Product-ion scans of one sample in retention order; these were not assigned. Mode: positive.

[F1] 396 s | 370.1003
ABUNDANT: 105.0297 | LESS ABUNDANT: 163.0692	209.0176	253.0062 | LOW ABUNDANCE: 77.0374	95.0461	106.0337	148.9830	150.9788	164.0723	168.9892	212.9753	234.9985	357.0255

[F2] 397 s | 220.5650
ABUNDANT: 105.0298	150.9771	197.0050	215.0144 | LESS ABUNDANT: 95.0462	106.0325	160.9845	168.9868	178.9950 | LOW ABUNDANCE: 77.0359	116.9975	198.0100	212.9750	216.0147

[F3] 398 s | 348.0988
ABUNDANT: 105.0294 | LESS ABUNDANT: 106.0332	149.0561	163.0697	178.9946	197.0057	215.0140 | LOW ABUNDANCE: 95.0491	95.0826	107.0355	164.0712	165.0776	233.0242	282.2649

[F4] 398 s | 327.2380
ABUNDANT: 327.2388 | LESS ABUNDANT: 105.0278	215.0148 | LOW ABUNDANCE: 95.0818	106.0335	139.1083	149.0558	160.9842	163.0750	197.0034

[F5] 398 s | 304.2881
ABUNDANT: 91.0519	212.2300	304.2892 | LESS ABUNDANT: 105.0284	213.2323 | LOW ABUNDANCE: 119.0791	160.9843	197.0048	249.0583

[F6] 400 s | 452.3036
ABUNDANT: 155.0644	163.1271 | LESS ABUNDANT: 89.0570	105.0292	111.0403	145.1163	149.0534	157.0803	173.0747	217.0977	255.1471	295.0616	317.1826	331.1416

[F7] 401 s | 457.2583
ABUNDANT: 457.2584 | LOW ABUNDANCE: 105.0294	149.0549	313.1505	454.1707	455.1779

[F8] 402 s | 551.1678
ABUNDANT: 149.0538 | LESS ABUNDANT: 105.0297 | LOW ABUNDANCE: 150.0572	193.0784

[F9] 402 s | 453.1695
ABUNDANT: 453.1699 | LOW ABUNDANCE: 89.0561	105.0287	119.0802	145.1158	149.0528	155.0633	157.0800	163.1281	215.0147	295.0608	311.0308	331.1385	332.1384

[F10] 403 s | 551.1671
ABUNDANT: 149.0537 | LESS ABUNDANT: 105.0290	150.0566	163.0686 | LOW ABUNDANCE: 164.0713	193.0777	333.0805	548.3610

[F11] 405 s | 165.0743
ABUNDANT: 105.0310 | LESS ABUNDANT: 77.0362	95.0455	106.0339 | LOW ABUNDANCE: 96.0485

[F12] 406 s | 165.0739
ABUNDANT: 105.0307 | LESS ABUNDANT: 77.0360	95.0454	106.0336 | LOW ABUNDANCE: 78.0394	96.0486

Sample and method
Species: Homo sapiens
Acquired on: maXis
Preparation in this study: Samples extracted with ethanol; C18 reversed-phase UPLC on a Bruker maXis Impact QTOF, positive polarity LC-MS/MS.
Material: oral cavity swab
Method: C18 RP-UPLC maXis Impact positive mode
Clinical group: healthy late preterm infant
